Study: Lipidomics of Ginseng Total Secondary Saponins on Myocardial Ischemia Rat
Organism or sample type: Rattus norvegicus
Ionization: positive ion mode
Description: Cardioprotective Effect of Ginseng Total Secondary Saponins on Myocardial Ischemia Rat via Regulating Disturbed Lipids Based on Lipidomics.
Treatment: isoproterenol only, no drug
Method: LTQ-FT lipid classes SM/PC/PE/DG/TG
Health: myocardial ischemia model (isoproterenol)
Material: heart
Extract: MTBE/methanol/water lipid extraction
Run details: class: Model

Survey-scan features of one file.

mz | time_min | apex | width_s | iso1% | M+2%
902.753 | 16.67 | 2.7e4 | 5 | - | -
809.622 | 16.73 | 3.2e4 | 14 | - | -
860.806 | 16.81 | 6.2e4 | 8 | 79 | 17
834.790 | 16.81 | 2.6e4 | 8 | - | -
881.736 | 16.83 | 1.3e4 | 7 | - | -
895.772 | 16.86 | 2.1e4 | 7 | 43 | -
886.821 | 16.87 | 2.0e4 | 11 | - | -
885.730 | 16.87 | 2.0e4 | 8 | 56 | -
890.816 | 16.89 | 1.4e5 | 9 | 69 | 18
864.801 | 16.89 | 1.1e5 | 8 | 55 | 19
916.832 | 16.89 | 5.8e4 | 10 | 69 | 22
838.785 | 16.89 | 3.7e4 | 7 | 70 | -
911.746 | 16.89 | 2.6e4 | 7 | 71 | -
696.537 | 16.89 | 1.9e4 | 7 | - | -
869.756 | 16.89 | 1.3e4 | 8 | - | -
937.760 | 16.90 | 1.0e4 | 9 | - | -
927.662 | 16.93 | 1.2e4 | 10 | - | -
912.837 | 17.00 | 2.2e4 | 13 | 72 | -
874.786 | 17.00 | 2.0e4 | 19 | 69 | -
938.852 | 17.00 | 1.5e4 | 7 | - | -
701.493 | 17.01 | 6.0e4 | 8 | 35 | -
717.467 | 17.01 | 1.6e4 | 12 | - | -
900.801 | 17.01 | 1.2e4 | 21 | - | -
925.761 | 17.18 | 7.3e4 | 16 | - | -
899.745 | 17.18 | 7.2e4 | 16 | 65 | -
883.772 | 17.18 | 6.7e4 | 16 | 54 | -
680.515 | 17.18 | 5.0e4 | 31 | - | -
793.599 | 17.18 | 4.2e4 | 52 | - | -
815.581 | 17.18 | 2.7e4 | 6 | - | -
857.756 | 17.18 | 2.5e4 | 13 | - | -
930.848 | 17.20 | 1.8e5 | 11 | 65 | -
881.825 | 17.20 | 3.5e4 | 10 | - | -
873.731 | 17.23 | 3.2e4 | 14 | - | -
956.864 | 17.23 | 2.8e4 | 11 | - | -
878.816 | 17.24 | 9.8e5 | 11 | 64 | 19
904.832 | 17.24 | 8.4e5 | 12 | 67 | 19
852.801 | 17.24 | 3.7e5 | 11 | 61 | 19
909.788 | 17.24 | 5.7e4 | 14 | - | -
932.853 | 17.24 | 3.4e4 | 10 | - | -
905.678 | 17.24 | 1.8e4 | 19 | - | -
452.416 | 17.27 | 1.8e4 | 13 | - | -
878.756 | 17.29 | 1.4e4 | 8 | - | -
926.764 | 17.30 | 4.4e4 | 16 | - | -
910.791 | 17.30 | 3.2e4 | 10 | - | -
907.840 | 17.30 | 2.6e4 | 11 | - | -
815.580 | 17.33 | 2.6e4 | 14 | - | -
888.837 | 17.47 | 1.8e4 | 10 | - | -
717.466 | 17.47 | 1.4e4 | 13 | - | -
883.750 | 17.47 | 1.1e4 | 9 | 78 | -
857.735 | 17.49 | 1.0e4 | 7 | - | -
867.776 | 17.49 | 9.7e3 | 9 | - | -
862.821 | 17.50 | 5.3e4 | 8 | 59 | 23
836.806 | 17.50 | 2.4e4 | 9 | 65 | -
866.816 | 17.57 | 2.0e4 | 10 | 70 | -
944.863 | 17.57 | 1.4e4 | 10 | 57 | -
892.832 | 17.58 | 5.0e4 | 9 | 55 | 21
918.848 | 17.60 | 3.7e4 | 9 | 50 | 19
876.802 | 17.69 | 1.4e4 | 11 | - | -
874.786 | 17.69 | 1.2e4 | 35 | - | -
900.801 | 17.69 | 1.0e4 | 29 | - | -
809.621 | 17.87 | 2.4e4 | 13 | 46 | -
441.189 | 17.87 | 9.8e3 | 5 | - | -
958.879 | 17.90 | 6.1e4 | 11 | 65 | 22
979.809 | 17.93 | 1.2e4 | 10 | 68 | -
927.777 | 17.95 | 5.2e4 | 8 | 64 | 17
885.787 | 17.95 | 2.0e4 | 9 | - | -
906.848 | 17.96 | 2.6e5 | 9 | 60 | 18
680.514 | 17.96 | 4.7e4 | 12 | - | -
984.895 | 17.96 | 4.3e4 | 10 | 81 | -
901.761 | 17.96 | 2.8e4 | 9 | 46 | -
953.793 | 17.96 | 1.6e4 | 14 | 61 | -
880.832 | 17.98 | 1.4e5 | 9 | 60 | 20
932.863 | 17.98 | 9.4e4 | 11 | 72 | 25
701.493 | 17.98 | 7.3e4 | 14 | 36 | -
815.581 | 17.98 | 2.8e4 | 13 | - | -
911.803 | 17.98 | 2.3e4 | 12 | 83 | -
696.537 | 17.99 | 1.8e4 | 18 | - | -
886.790 | 17.99 | 1.1e4 | 5 | - | -
937.818 | 17.99 | 1.0e4 | 9 | 88 | -
864.837 | 18.28 | 1.2e4 | 11 | 73 | -
920.864 | 18.36 | 1.4e4 | 13 | 56 | -
946.879 | 18.36 | 1.4e4 | 13 | - | -
986.910 | 18.71 | 2.8e4 | 14 | 67 | -
934.879 | 18.73 | 3.9e4 | 13 | 63 | 20
960.895 | 18.73 | 3.5e4 | 14 | - | -
908.864 | 18.73 | 2.3e4 | 10 | - | -
961.898 | 18.79 | 2.1e4 | 15 | - | -
909.867 | 18.79 | 1.4e4 | 13 | - | -
403.232 | 18.81 | 1.0e4 | 22 | - | -
981.824 | 18.81 | 9.7e3 | 12 | - | -
429.240 | 19.31 | 1.1e4 | 22 | - | -
988.926 | 19.47 | 1.3e4 | 16 | - | -
962.911 | 19.56 | 1.6e4 | 13 | 62 | -
441.188 | 19.96 | 1.3e4 | 17 | - | -
429.240 | 20.32 | 1.1e4 | 22 | - | -
590.237 | 20.85 | 9.7e3 | 42 | 31 | -
815.580 | 20.98 | 1.4e4 | 29 | - | -
441.188 | 21.64 | 1.8e4 | 24 | - | -
429.240 | 21.64 | 1.4e4 | 39 | - | -
696.537 | 21.64 | 1.2e4 | 33 | - | -
